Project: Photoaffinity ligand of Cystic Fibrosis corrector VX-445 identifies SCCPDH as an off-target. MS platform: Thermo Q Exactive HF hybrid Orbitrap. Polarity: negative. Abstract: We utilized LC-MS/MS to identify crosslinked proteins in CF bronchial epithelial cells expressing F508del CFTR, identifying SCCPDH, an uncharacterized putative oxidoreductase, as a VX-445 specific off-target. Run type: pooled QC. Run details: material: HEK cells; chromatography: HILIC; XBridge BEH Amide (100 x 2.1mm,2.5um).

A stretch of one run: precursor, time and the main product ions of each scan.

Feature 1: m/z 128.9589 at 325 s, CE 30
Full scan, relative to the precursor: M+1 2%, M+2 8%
[80.9124,100];
[106.2610,97];
[78.8286,97];
[68.7900,88];
[75.8100,80]

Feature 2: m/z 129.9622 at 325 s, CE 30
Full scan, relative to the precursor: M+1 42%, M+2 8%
[103.3650,100];
[82.7727,95];
[53.3335,85];
[54.6255,83];
[62.1166,82]

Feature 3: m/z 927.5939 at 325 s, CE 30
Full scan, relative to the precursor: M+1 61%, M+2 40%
[128.9588,100];
[296.8825,32];
[212.9207,14];
[380.8445,13];
[548.7607,11];
[464.8088,10];
[382.8447,9];
[348.2812,9];
[69.9202,7]

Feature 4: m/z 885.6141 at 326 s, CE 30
[128.9589,100];
[296.8811,32];
[303.3624,17];
[380.8431,17];
[297.8845,12];
[464.8046,11];
[129.9623,9];
[106.0631,7];
[87.8727,7];
[120.0909,6]

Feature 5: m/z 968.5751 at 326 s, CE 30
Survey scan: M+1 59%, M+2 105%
[128.9591,100];
[296.8826,60];
[380.8436,51];
[464.8061,21];
[212.9214,11];
[343.0665,3];
[173.0028,3];
[714.3713,3]

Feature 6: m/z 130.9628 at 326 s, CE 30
[54.3824,100];
[111.2008,96];
[52.9922,90];
[52.9951,89];
[61.1394,85]

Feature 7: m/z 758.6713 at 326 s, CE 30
[128.9591,100];
[648.1644,52];
[542.2747,45];
[84.0056,44];
[271.8575,42]

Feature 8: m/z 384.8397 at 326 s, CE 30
[130.9567,100];
[209.0521,97];
[128.9584,65];
[201.1167,46]

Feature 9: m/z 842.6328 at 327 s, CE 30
[128.9586,100];
[296.8823,38];
[465.0241,16];
[521.2034,16];
[528.9949,15];
[110.9736,15];
[433.6537,14];
[430.7769,14];
[151.8468,13]

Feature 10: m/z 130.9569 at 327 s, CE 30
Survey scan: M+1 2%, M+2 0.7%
[89.1640,100];
[54.9745,92];
[91.1325,90];
[96.0537,90];
[75.7398,87]

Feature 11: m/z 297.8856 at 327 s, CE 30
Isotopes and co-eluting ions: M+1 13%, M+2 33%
[128.9586,100];
[129.9621,89];
[67.0043,52];
[78.0794,48];
[56.0387,41]

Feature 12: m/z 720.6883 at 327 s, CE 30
[128.9589,100];
[298.8826,58];
[303.3406,56];
[130.9573,35];
[476.8266,29];
[108.1081,24]

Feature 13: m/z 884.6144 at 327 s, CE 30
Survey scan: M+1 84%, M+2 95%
[128.9589,100];
[296.8824,60];
[380.8429,30];
[212.9202,11];
[464.8103,5];
[296.8452,4];
[352.9406,4];
[420.9902,4]

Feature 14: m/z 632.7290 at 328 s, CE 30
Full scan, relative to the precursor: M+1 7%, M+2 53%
[128.9588,100];
[296.8820,28];
[212.9207,17];
[201.1154,3]

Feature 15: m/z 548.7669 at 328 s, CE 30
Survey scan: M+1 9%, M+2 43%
[128.9588,100];
[212.9206,14];
[296.8836,12];
[212.1892,4]

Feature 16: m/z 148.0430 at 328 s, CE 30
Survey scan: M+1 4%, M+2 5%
[99.8977,100];
[78.3485,87];
[105.8816,81]

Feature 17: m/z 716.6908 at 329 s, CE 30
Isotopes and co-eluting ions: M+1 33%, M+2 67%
[128.9589,100];
[296.8821,44];
[212.9206,18];
[303.3525,9];
[380.8428,6];
[681.7673,4];
[79.0673,4];
[330.1938,4];
[93.9215,4];
[103.9909,4];
[97.0059,3]

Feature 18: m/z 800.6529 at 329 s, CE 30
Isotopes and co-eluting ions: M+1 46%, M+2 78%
[128.9590,100];
[296.8827,60];
[380.8443,25];
[212.9208,13];
[743.2472,5];
[695.8792,4];
[208.9022,4];
[512.0837,4];
[192.8538,4]

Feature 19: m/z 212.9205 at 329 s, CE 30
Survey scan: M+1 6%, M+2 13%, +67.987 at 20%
[128.9589,100];
[126.6976,31];
[124.5020,30];
[190.8900,30];
[56.1990,29];
[70.5930,28];
[61.5127,25];
[54.4849,25]

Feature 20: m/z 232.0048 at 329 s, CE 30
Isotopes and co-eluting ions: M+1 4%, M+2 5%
[148.0431,100];
[112.8883,6];
[193.2419,6];
[138.6500,5];
[52.2601,5]

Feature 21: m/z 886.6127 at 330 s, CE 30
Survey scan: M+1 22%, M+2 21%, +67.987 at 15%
[128.9591,100];
[296.8828,77];
[380.8462,30];
[303.3505,24];
[298.8804,24];
[464.8052,12];
[69.8811,12];
[748.5134,11];
[202.2165,11]

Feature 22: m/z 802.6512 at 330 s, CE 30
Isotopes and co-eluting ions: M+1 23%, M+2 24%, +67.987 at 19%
[128.9588,100];
[296.8827,49];
[298.8816,34];
[380.8402,17];
[212.9197,14];
[320.3405,14];
[729.2213,13];
[427.3429,12];
[87.9125,10]

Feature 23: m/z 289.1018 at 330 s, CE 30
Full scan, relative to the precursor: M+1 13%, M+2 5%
[228.9902,100];
[155.1825,61];
[59.9463,57];
[50.9407,56];
[79.0560,56];
[50.0405,51]

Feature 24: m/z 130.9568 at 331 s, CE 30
[69.6315,100];
[104.9400,88];
[50.0954,88];
[57.9217,88];
[107.7471,88]

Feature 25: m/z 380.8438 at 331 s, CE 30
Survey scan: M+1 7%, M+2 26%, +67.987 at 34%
[128.9588,100];
[209.1002,27];
[165.1737,8];
[343.3874,8]

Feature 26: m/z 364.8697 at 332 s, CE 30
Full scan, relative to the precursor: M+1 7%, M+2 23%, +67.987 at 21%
[112.9850,100];
[128.9586,22];
[74.5867,17];
[349.0082,16];
[52.1907,15];
[93.5241,15];
[60.6781,14];
[52.3052,14]

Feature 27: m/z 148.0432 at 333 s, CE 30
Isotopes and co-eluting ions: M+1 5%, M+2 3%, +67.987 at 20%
[110.1868,100];
[64.2644,88];
[130.0871,88];
[108.4519,87]

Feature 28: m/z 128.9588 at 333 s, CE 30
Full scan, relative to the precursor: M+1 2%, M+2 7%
[73.7497,100];
[62.4561,94];
[81.2204,92]

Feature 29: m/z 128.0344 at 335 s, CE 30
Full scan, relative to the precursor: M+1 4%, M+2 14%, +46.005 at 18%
[128.0347,100];
[50.9232,31];
[67.7426,30];
[100.8126,29];
[95.9753,27];
[71.4401,26]

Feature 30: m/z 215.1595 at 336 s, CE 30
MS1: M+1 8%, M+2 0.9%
[152.1192,100];
[59.0136,54];
[101.0242,4];
[194.9873,4]

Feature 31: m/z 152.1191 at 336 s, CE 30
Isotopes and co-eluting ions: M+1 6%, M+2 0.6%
[59.0136,100];
[152.1194,11]

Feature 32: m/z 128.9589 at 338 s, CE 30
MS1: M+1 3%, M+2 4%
[95.0977,100];
[56.7189,89];
[52.9017,79];
[87.7562,77]

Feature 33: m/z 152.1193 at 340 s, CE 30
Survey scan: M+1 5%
[59.0136,100];
[152.1194,9]

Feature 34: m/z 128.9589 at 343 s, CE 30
[59.0747,100];
[62.5689,98]

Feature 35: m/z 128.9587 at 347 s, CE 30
[58.9899,100];
[94.3934,94];
[93.2723,93];
[94.8783,93];
[95.3251,89];
[54.6424,89];
[51.8475,86]

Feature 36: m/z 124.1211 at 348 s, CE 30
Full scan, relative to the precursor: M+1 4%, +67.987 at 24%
[124.1214,100];
[95.4478,17];
[78.6354,16];
[63.8579,16]

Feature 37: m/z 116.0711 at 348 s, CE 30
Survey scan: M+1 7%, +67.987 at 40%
[116.0708,100];
[89.0146,30];
[98.9110,16]

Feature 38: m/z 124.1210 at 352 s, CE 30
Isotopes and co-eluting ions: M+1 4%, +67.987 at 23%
[124.1211,100];
[123.9015,44]

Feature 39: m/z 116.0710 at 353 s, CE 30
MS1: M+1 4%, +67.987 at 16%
[116.0712,100];
[89.0143,19];
[65.0146,15]

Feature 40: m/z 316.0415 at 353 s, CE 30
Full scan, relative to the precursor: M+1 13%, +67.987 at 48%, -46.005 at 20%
[180.0661,100];
[248.0535,53];
[202.0479,44];
[96.9697,14];
[270.0355,12];
[112.9848,11];
[220.0584,10];
[268.2168,9];
[50.8992,8]

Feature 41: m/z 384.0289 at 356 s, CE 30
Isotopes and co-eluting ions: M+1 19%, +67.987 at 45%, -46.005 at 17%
[180.0659,100];
[202.0481,80];
[270.0350,63];
[248.0543,42];
[181.0694,19];
[220.0592,17];
[112.9846,17];
[196.9933,8];
[93.0337,8]

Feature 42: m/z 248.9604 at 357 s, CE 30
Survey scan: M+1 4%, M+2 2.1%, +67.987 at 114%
[112.9850,100];
[181.0694,45];
[228.9885,12];
[203.0517,12];
[164.0424,9];
[180.0666,6];
[246.7916,4]

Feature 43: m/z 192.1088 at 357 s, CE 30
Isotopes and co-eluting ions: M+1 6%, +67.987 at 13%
[124.1212,100]

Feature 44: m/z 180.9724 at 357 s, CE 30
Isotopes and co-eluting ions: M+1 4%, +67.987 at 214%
[112.9849,100];
[164.0430,69];
[120.0531,37];
[72.0092,20];
[68.9958,15];
[132.9899,15];
[160.9869,12];
[161.0017,10];
[152.9947,9];
[93.0656,9]

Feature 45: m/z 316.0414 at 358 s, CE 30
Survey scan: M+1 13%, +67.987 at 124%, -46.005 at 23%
[180.0657,100];
[248.0536,51];
[202.0480,50];
[112.9846,12];
[270.0348,10];
[163.0386,9];
[90.0723,8];
[107.0682,7]

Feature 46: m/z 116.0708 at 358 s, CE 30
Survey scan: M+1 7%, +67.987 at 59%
[116.0709,100];
[89.0145,31];
[101.4062,12];
[57.3545,11];
[88.8519,11]

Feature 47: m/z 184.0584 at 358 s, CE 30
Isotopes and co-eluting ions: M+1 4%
[116.0710,100];
[80.5529,3];
[166.2024,3]

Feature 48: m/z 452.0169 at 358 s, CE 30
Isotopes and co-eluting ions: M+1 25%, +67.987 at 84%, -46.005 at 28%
[202.0482,100];
[270.0352,98];
[180.0667,67];
[338.0219,64];
[112.9850,43];
[248.0544,39];
[174.1590,39];
[411.1102,33];
[143.0371,29]

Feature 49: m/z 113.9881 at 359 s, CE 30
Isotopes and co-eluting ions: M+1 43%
[71.5469,100];
[60.3512,94];
[69.0691,92];
[80.0880,89];
[73.0937,87]

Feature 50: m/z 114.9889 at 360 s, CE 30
[51.6966,100];
[61.7170,93];
[69.0878,91];
[60.7802,90];
[76.4677,83];
[51.2744,82];
[51.3461,80]

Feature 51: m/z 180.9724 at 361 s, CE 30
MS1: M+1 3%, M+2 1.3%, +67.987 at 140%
[112.9848,100];
[164.0431,11];
[120.0530,7];
[132.9898,3];
[114.0551,3]

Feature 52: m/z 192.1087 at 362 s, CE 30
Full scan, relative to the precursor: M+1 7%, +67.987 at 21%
[124.0064,100];
[124.1209,93];
[79.9570,5]

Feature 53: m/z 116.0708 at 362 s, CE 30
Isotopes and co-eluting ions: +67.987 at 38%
[116.0711,100];
[89.0145,33];
[54.3585,17]

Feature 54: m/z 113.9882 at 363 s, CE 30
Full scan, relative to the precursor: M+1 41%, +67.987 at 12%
[55.4287,100];
[102.5733,99];
[109.2454,89];
[88.2061,87];
[107.5515,83];
[69.7110,82];
[94.2568,79]

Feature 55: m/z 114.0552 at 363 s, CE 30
[114.0551,100];
[103.6523,22];
[72.0468,20];
[69.8019,18];
[50.8491,17];
[70.7570,17];
[57.3701,15]

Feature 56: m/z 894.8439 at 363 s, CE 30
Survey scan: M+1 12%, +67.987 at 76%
[112.9847,100];
[248.9610,45];
[180.9716,21];
[316.9471,20];
[384.9364,18];
[567.6326,11];
[83.1155,10];
[422.8469,10];
[185.1314,10];
[314.0310,9];
[97.0604,8]

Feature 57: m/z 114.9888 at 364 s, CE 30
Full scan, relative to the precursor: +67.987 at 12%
[80.1277,100];
[68.4954,83];
[73.6572,78];
[61.7999,77];
[53.4777,76];
[54.2460,75];
[52.9694,74]

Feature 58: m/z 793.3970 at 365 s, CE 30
[112.9849,100];
[248.9605,50];
[316.9482,36];
[384.9355,16];
[180.9728,15];
[452.9222,7];
[182.0436,5];
[386.0078,4];
[318.0178,3];
[520.9124,3]

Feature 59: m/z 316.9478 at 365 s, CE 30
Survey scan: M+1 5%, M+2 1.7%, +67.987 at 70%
[112.9848,100];
[180.9724,6]

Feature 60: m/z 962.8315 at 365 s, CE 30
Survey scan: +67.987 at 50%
[112.9847,100];
[248.9600,38];
[316.9468,19];
[180.9727,16];
[588.8974,11];
[384.9357,7];
[520.9074,7]

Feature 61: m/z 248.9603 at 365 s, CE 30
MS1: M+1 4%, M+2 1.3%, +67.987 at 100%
[112.9846,100]

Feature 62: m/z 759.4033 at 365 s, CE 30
[112.9847,100];
[248.9604,37];
[316.9484,25];
[180.9732,13];
[384.9368,11];
[452.9249,9];
[267.2480,5];
[476.4223,4]

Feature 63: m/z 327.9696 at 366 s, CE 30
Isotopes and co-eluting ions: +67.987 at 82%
[124.0064,100];
[191.9947,19];
[303.3573,10];
[74.0992,6]
